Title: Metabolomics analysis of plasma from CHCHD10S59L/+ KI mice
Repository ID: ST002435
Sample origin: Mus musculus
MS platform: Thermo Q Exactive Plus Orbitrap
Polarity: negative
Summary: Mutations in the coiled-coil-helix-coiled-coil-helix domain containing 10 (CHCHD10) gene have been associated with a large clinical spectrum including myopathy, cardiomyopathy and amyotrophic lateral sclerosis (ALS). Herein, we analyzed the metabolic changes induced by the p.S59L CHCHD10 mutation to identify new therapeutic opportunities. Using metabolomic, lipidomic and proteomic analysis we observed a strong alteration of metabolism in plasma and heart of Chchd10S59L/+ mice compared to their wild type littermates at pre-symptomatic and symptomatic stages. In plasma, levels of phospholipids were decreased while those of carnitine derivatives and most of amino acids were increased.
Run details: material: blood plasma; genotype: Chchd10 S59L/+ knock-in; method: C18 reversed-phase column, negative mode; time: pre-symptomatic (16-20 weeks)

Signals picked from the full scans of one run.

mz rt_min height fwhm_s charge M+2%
335.048 1.10 3.2e5 2 - -
473.865 1.10 3.0e5 3 - -
196.894 1.10 2.1e5 6 - -
455.920 1.10 1.9e5 3 - -
451.926 1.11 6.2e5 4 - -
353.011 1.11 4.4e5 7 - -
417.928 1.11 3.2e5 3 - -
271.034 1.11 2.8e5 3 - -
411.043 1.11 2.8e5 4 - -
160.837 1.11 2.1e5 11 - -
401.954 1.11 1.2e6 4 1 34
255.060 1.11 7.5e5 3 - -
222.830 1.11 6.2e5 3 - -
471.868 1.11 3.5e5 3 - -
600.062 1.11 3.2e5 2 - -
330.043 1.11 2.6e5 3 - -
140.082 1.11 2.0e5 3 - -
118.932 1.11 1.8e5 3 - -
216.070 1.12 7.3e5 6 1 -
453.923 1.12 5.2e5 4 - -
131.045 1.12 3.9e5 4 - -
329.030 1.12 3.1e5 7 - -
415.949 1.12 1.8e5 2 - -
152.995 1.12 5.9e5 5 - -
88.039 1.12 4.6e5 6 - -
184.072 1.12 3.3e5 4 - -
710.980 1.12 2.6e5 4 - -
99.924 1.12 4.8e5 2 - -
78.971 1.12 2.4e5 15 - -
124.990 1.13 1.2e6 11 - -
175.072 1.13 5.8e5 5 - -
235.082 1.13 1.9e5 4 - -
675.044 1.13 1.7e5 4 - -
443.921 1.13 1.1e6 6 - -
333.004 1.13 5.9e5 6 - -
724.976 1.13 4.6e5 4 - -
216.853 1.13 1.7e5 4 - -
161.913 1.13 1.7e5 4 - -
262.077 1.14 4.5e5 10 - -
157.061 1.14 3.1e5 5 - -
563.125 1.14 2.0e5 4 - -
547.151 1.14 5.6e5 4 - -
353.996 1.14 2.1e5 5 - -
428.965 1.14 1.8e5 4 - -
145.097 1.14 1.7e5 3 - -
672.064 1.15 1.1e6 4 1 20
412.991 1.15 4.1e5 4 - -
692.006 1.15 3.2e5 6 - -
148.043 1.15 3.1e5 3 - -
290.949 1.15 3.1e5 5 - -
674.039 1.15 5.7e5 5 - -
630.993 1.15 3.8e5 7 - -
444.922 1.15 3.0e5 4 - -
111.008 1.15 1.8e5 5 - -
417.083 1.16 1.1e6 4 - -
348.999 1.16 6.4e5 8 - -
786.975 1.16 3.0e5 5 - -
581.089 1.16 2.4e5 4 - -
415.067 1.16 2.6e5 4 - -
271.004 1.16 2.4e5 5 - -
67.274 1.16 1.8e5 6 - -
687.002 1.17 7.8e5 5 1 -
154.868 1.17 3.4e5 2 - -
390.065 1.17 1.8e5 5 - -
239.077 1.17 9.0e5 5 - -
99.924 1.17 8.8e5 2 - -
360.999 1.17 4.2e5 5 - -
161.045 1.18 1.0e6 13 - -
111.019 1.18 8.4e5 5 - -
122.975 1.18 2.3e5 6 - -
341.002 1.18 2.1e5 4 - -
243.062 1.18 7.8e5 3 - -
126.904 1.18 4.2e5 8 - -
259.951 1.18 3.4e5 3 - -
607.161 1.18 2.3e5 5 - -
225.061 1.18 2.0e5 6 - -
212.023 1.18 1.7e5 6 - -
86.022 1.18 1.7e5 3 - -
184.985 1.19 3.5e5 9 - -
94.980 1.19 2.6e5 8 - -
171.077 1.19 1.9e5 7 - -
353.996 1.19 1.9e5 3 - -
416.963 1.19 1.8e5 5 - -
138.889 1.19 3.9e5 6 - -
642.092 1.19 3.1e5 3 - -
418.964 1.19 3.1e5 4 - -
145.923 1.19 2.5e5 2 - -
153.997 1.19 1.8e5 3 - -
477.077 1.20 7.2e5 6 - -
116.034 1.20 4.0e5 5 - -
632.093 1.20 3.7e5 3 - -
426.985 1.20 3.1e5 4 - -
103.002 1.20 2.9e5 4 - -
163.024 1.20 2.7e5 3 - -
291.731 1.20 2.4e5 2 - -
131.034 1.20 2.3e5 6 - -
161.008 1.20 2.1e5 5 - -
103.919 1.20 1.1e6 19 - -
68.994 1.20 7.6e5 6 - -
88.038 1.20 5.2e5 2 - -
87.031 1.20 2.0e5 2 - -
343.004 1.21 1.2e6 22 - -
386.034 1.21 8.0e5 10 - -
113.925 1.21 7.2e5 22 - -
290.693 1.21 2.4e5 1 - -
86.023 1.21 2.2e5 2 - -
207.014 1.21 1.9e5 3 - -
291.217 1.21 8.4e5 5 - -
646.087 1.21 4.1e5 9 - -
445.097 1.21 3.3e5 8 - -
59.012 1.21 2.5e5 12 - -
138.970 1.22 3.9e5 3 - -
187.072 1.22 5.3e5 10 - -
416.962 1.22 2.6e5 2 - -
165.040 1.23 7.5e5 10 - -
244.968 1.23 6.0e5 4 - -
125.000 1.23 2.8e5 5 - -
233.030 1.23 2.7e5 3 - -
290.952 1.23 1.1e6 6 - -
393.014 1.23 9.8e5 15 - -
71.012 1.23 7.7e5 5 - -
88.038 1.23 6.9e5 3 - -
640.097 1.23 5.5e5 16 - -
393.009 1.24 7.6e5 3 - -
209.030 1.24 5.8e5 6 - -
100.925 1.24 4.0e5 5 - -
204.950 1.24 3.5e5 4 - -
291.477 1.24 2.2e5 3 - -
445.581 1.24 4.5e5 5 - -
508.995 1.24 3.8e5 5 - -
226.976 1.24 3.5e5 15 - -
241.974 1.25 4.6e5 3 - -
173.056 1.25 3.7e5 8 - -
60.595 1.25 3.2e5 5 - -
58.004 1.25 2.8e5 11 - -
58.003 1.25 2.7e5 8 - -
285.074 1.26 4.5e5 5 - -
269.089 1.26 4.1e5 5 - -
273.066 1.26 4.0e5 4 - -
72.992 1.26 3.8e5 8 - -
144.959 1.26 3.4e5 4 - -
186.045 1.27 4.7e5 7 - -
278.125 1.27 3.3e5 3 - -
341.002 1.27 2.7e5 3 - -
579.084 1.28 5.2e5 14 - -
157.097 1.28 5.2e5 7 - -
674.042 1.28 4.2e5 3 - -
104.927 1.28 6.5e5 20 - -
117.918 1.28 5.3e5 7 - -
89.001 1.28 3.4e5 5 - -
416.962 1.28 3.3e5 3 - -
622.134 1.28 2.4e5 3 - -
99.007 1.28 2.4e5 2 - -
86.023 1.29 2.9e5 4 - -
291.731 1.29 3.1e5 6 - -
88.038 1.30 5.2e5 2 - -
315.042 1.30 9.4e5 16 - -
635.094 1.30 4.3e5 12 - -
608.092 1.30 2.6e5 9 - -
300.006 1.31 9.9e5 17 - -
644.089 1.31 7.4e5 9 - -
274.077 1.31 4.8e5 12 - -
390.055 1.31 3.4e5 7 - -
418.963 1.31 4.3e5 7 - -
632.092 1.31 4.1e5 9 - -
113.023 1.31 3.1e5 9 - -
72.646 1.31 1.7e5 3 - -
159.113 1.32 9.0e5 14 - -
174.040 1.32 5.4e5 5 - -
59.011 1.32 2.7e5 13 - -
88.038 1.32 6.4e5 2 - -
203.103 1.32 6.0e5 10 - -
291.476 1.32 2.6e5 2 - -
147.029 1.32 9.7e5 4 - -
641.090 1.32 8.6e5 14 - -
622.133 1.32 3.5e5 8 - -
103.039 1.32 2.6e5 8 - -
67.274 1.32 1.8e5 7 - -
266.946 1.33 4.0e5 5 - -
184.985 1.33 2.2e5 2 - -
415.964 1.33 2.9e5 6 - -
143.082 1.34 3.8e5 11 - -
627.092 1.35 9.0e5 18 - -
143.034 1.35 2.6e5 4 - -
248.097 1.36 3.0e5 15 - -
145.050 1.36 1.9e5 2 - -
674.042 1.36 3.7e5 3 - -
353.996 1.36 3.2e5 5 - -
685.003 1.36 2.5e5 3 - -
607.133 1.36 2.0e5 5 - -
659.072 1.37 2.4e5 8 - -
416.963 1.37 2.2e5 4 - -
291.213 1.37 8.1e5 8 - -
86.023 1.37 2.6e5 2 - -
373.009 1.38 4.2e5 21 - -
98.948 1.38 3.1e5 3 - -
662.100 1.38 3.1e5 5 - -
412.965 1.38 2.5e5 9 - -
145.923 1.38 2.2e5 6 - -
135.970 1.39 2.9e5 3 - -
88.011 1.39 2.1e5 7 - -
393.014 1.39 5.8e5 5 - -
129.018 1.40 6.5e5 2 - -
344.164 1.41 2.1e5 5 - -
661.098 1.41 8.7e5 15 - -
628.094 1.41 2.8e5 4 - -
226.976 1.41 2.2e5 2 - -
78.971 1.41 1.9e5 13 - -
135.030 1.41 5.7e5 4 - -
672.064 1.42 2.1e5 5 - -
225.062 1.42 1.9e5 3 - -
393.008 1.42 3.4e5 3 - -
483.111 1.43 3.6e5 3 - -
691.059 1.43 2.3e5 6 - -
646.089 1.43 3.9e5 12 - -
85.028 1.43 3.2e5 6 - -
88.038 1.43 2.5e5 2 - -
273.066 1.43 1.9e5 4 - -
406.993 1.43 1.8e5 4 - -
290.956 1.44 3.7e5 6 - -
113.023 1.44 2.8e5 138 - -
314.070 1.44 2.7e5 8 - -
274.077 1.44 1.8e5 3 - -
193.023 1.45 1.2e6 6 - -
638.147 1.45 1.0e6 5 1 -
173.008 1.45 9.7e5 6 - -
351.057 1.45 2.8e5 4 - -
184.954 1.45 7.0e5 7 - -
203.067 1.45 2.9e5 16 - -
58.302 1.45 2.0e5 6 - -
129.018 1.46 6.3e5 4 - -
447.959 1.46 3.3e5 4 - -
329.031 1.46 3.2e5 8 - -
630.993 1.46 3.1e5 10 - -
247.057 1.46 1.9e5 15 - -
443.921 1.46 6.2e5 16 - -
345.964 1.46 5.9e5 7 - -
181.069 1.46 4.1e5 4 - -
692.006 1.46 3.1e5 9 - -
505.093 1.46 2.3e5 3 - -
145.036 1.47 3.5e5 4 - -
714.009 1.47 2.5e5 8 - -
648.088 1.47 2.4e5 7 - -
111.019 1.47 3.8e5 9 - -
114.933 1.48 7.1e5 8 - -
333.004 1.48 3.1e5 19 - -
231.062 1.48 2.4e5 10 - -
647.086 1.49 6.0e5 6 - -
379.972 1.49 1.7e5 11 - -
351.998 1.49 8.4e5 25 - -
649.085 1.49 3.9e5 7 - -
458.110 1.49 4.5e5 4 1 -
289.937 1.49 3.1e5 12 - -
478.017 1.49 1.8e5 4 - -
114.933 1.50 7.6e5 3 - -
157.061 1.50 3.8e5 10 - -
132.029 1.50 2.7e5 17 - -
118.926 1.50 4.8e5 7 - -
331.996 1.50 3.3e5 26 - -
645.089 1.51 1.1e6 7 - -
145.013 1.51 1.1e6 2 - -
99.924 1.51 8.2e5 2 - -
698.000 1.51 5.1e5 5 - -
78.958 1.51 2.4e5 24 - -
451.925 1.51 1.9e5 3 - -
157.900 1.52 8.6e5 7 - -
699.998 1.52 3.6e5 5 - -
279.909 1.52 1.9e5 4 - -
348.007 1.52 1.9e5 11 - -
155.009 1.52 1.9e5 5 - -
175.072 1.53 6.2e5 25 - -
116.034 1.53 4.4e5 7 - -
374.979 1.53 2.1e5 5 - -
401.954 1.53 1.9e5 9 - -
701.996 1.54 2.2e5 5 - -
411.983 1.54 2.0e5 9 - -
699.003 1.54 1.8e5 6 - -
99.925 1.54 7.1e5 5 - -
310.097 1.54 2.9e5 5 - -
195.837 1.54 2.2e5 6 - -
283.995 1.54 2.0e5 24 - -
216.853 1.55 2.1e5 6 - -
200.949 1.56 2.1e5 7 - -
172.829 1.56 1.1e6 10 - -
174.828 1.56 4.2e5 8 - -
133.050 1.56 1.7e5 7 - -
193.839 1.57 6.0e5 6 - -
255.060 1.57 1.9e5 17 - -
229.047 1.57 6.4e5 6 1 -
191.842 1.57 4.7e5 6 - -
118.926 1.57 4.0e5 2 - -
157.061 1.57 3.1e5 20 - -
199.072 1.57 2.1e5 5 - -
244.940 1.58 3.5e5 6 - -
160.841 1.58 2.7e5 3 - -
321.967 1.58 2.3e5 15 - -
352.014 1.58 2.3e5 17 - -
118.932 1.58 1.7e5 1 - -
351.016 1.58 2.2e5 15 - -
118.926 1.59 4.0e5 2 - -
381.006 1.59 3.0e5 14 - -
275.846 1.59 1.7e5 3 - -
101.023 1.60 1.1e6 13 1 -
460.923 1.60 7.6e5 9 1 -
220.814 1.60 3.7e5 5 - -
279.767 1.60 1.9e5 3 - -
114.933 1.61 7.6e5 10 - -
218.817 1.61 3.8e5 6 - -
307.853 1.61 2.0e5 4 - -
71.012 1.61 3.7e5 6 - -
269.879 1.61 2.8e5 3 - -
354.013 1.61 2.5e5 18 - -
305.857 1.61 1.9e5 4 - -
115.003 1.62 9.8e5 5 1 -
323.029 1.62 1.9e5 10 - -
368.010 1.62 8.4e5 25 - -
272.958 1.62 3.5e5 5 - -
250.952 1.62 2.4e5 4 - -
118.926 1.63 4.6e5 2 - -
219.077 1.63 1.8e5 3 - -
227.960 1.64 6.5e5 5 - -
99.925 1.64 6.2e5 4 - -
358.047 1.64 2.7e5 4 - -
331.072 1.64 2.7e5 4 - -
286.993 1.64 2.5e5 25 1 -
196.028 1.65 2.8e5 8 - -
348.018 1.65 2.3e5 3 - -
216.944 1.65 9.2e5 3 - -
144.923 1.65 6.8e5 9 - -
153.868 1.65 5.3e5 5 - -
99.007 1.65 4.9e5 6 - -
301.026 1.65 2.6e5 3 - -
432.120 1.65 2.2e5 3 1 -
155.865 1.66 3.1e5 6 - -
292.926 1.66 2.4e5 4 - -
360.099 1.66 1.9e5 3 - -
337.003 1.66 1.8e5 4 - -
257.028 1.66 1.8e5 3 - -
132.899 1.66 1.8e5 3 - -
319.036 1.66 1.7e5 6 - -
261.942 1.66 7.9e5 5 1 -
130.086 1.66 7.7e5 4 1 -
275.010 1.66 5.8e5 6 - -
347.031 1.66 3.7e5 3 1 -
290.929 1.66 2.7e5 4 - -
321.016 1.66 1.7e5 6 - -
287.958 1.66 3.4e5 3 - -
251.913 1.67 3.8e5 6 - -
256.105 1.67 2.3e5 4 - -
259.963 1.67 2.1e5 4 - -
243.881 1.68 5.7e5 5 - -
371.001 1.68 5.5e5 23 - -
118.926 1.68 4.0e5 2 - -
277.861 1.69 1.1e6 6 - -
279.858 1.69 1.1e6 5 1 29
99.924 1.69 5.5e5 1 - -
233.947 1.69 4.0e5 16 - -
367.011 1.70 9.5e5 26 - -
185.056 1.70 3.9e5 6 - -
123.901 1.70 2.4e5 22 - -
225.017 1.70 2.3e5 3 - -
193.815 1.71 3.6e5 11 - -
160.061 1.71 2.6e5 5 - -
162.838 1.71 4.4e5 19 - -
118.926 1.71 4.3e5 1 - -
114.933 1.72 7.2e5 2 - -
99.924 1.72 4.9e5 4 - -
356.007 1.72 2.9e5 17 - -
210.019 1.72 2.4e5 9 - -
259.816 1.72 2.4e5 27 - -
295.005 1.72 2.2e5 22 - -
255.822 1.73 7.1e5 28 - -
257.819 1.73 6.3e5 33 - -
160.841 1.73 5.1e5 18 - -
124.890 1.73 2.2e5 13 - -
235.072 1.75 2.6e5 4 - -
125.872 1.75 2.5e5 13 - -
219.845 1.75 1.9e5 12 - -
225.897 1.76 8.9e5 13 1 -
209.833 1.76 5.3e5 11 - -
118.926 1.76 4.0e5 2 - -
122.893 1.77 7.2e5 13 - -
163.846 1.78 3.1e5 11 - -
178.017 1.78 4.6e5 9 - -
213.889 1.79 4.9e5 13 - -
188.056 1.79 4.4e5 5 1 -
143.034 1.79 2.2e5 19 - -
290.089 1.79 4.6e5 8 - -
159.859 1.79 3.6e5 13 - -
227.894 1.79 3.1e5 14 - -
215.886 1.80 3.5e5 12 - -
157.862 1.80 5.6e5 14 - -
197.902 1.80 4.2e5 13 - -
144.923 1.81 4.4e5 2 - -
261.851 1.81 4.0e5 14 - -
217.865 1.81 3.6e5 10 - -
161.849 1.81 3.0e5 11 - -
90.932 1.81 2.3e5 75 - -
236.930 1.81 1.7e5 14 - -
352.854 1.81 6.0e5 12 - -
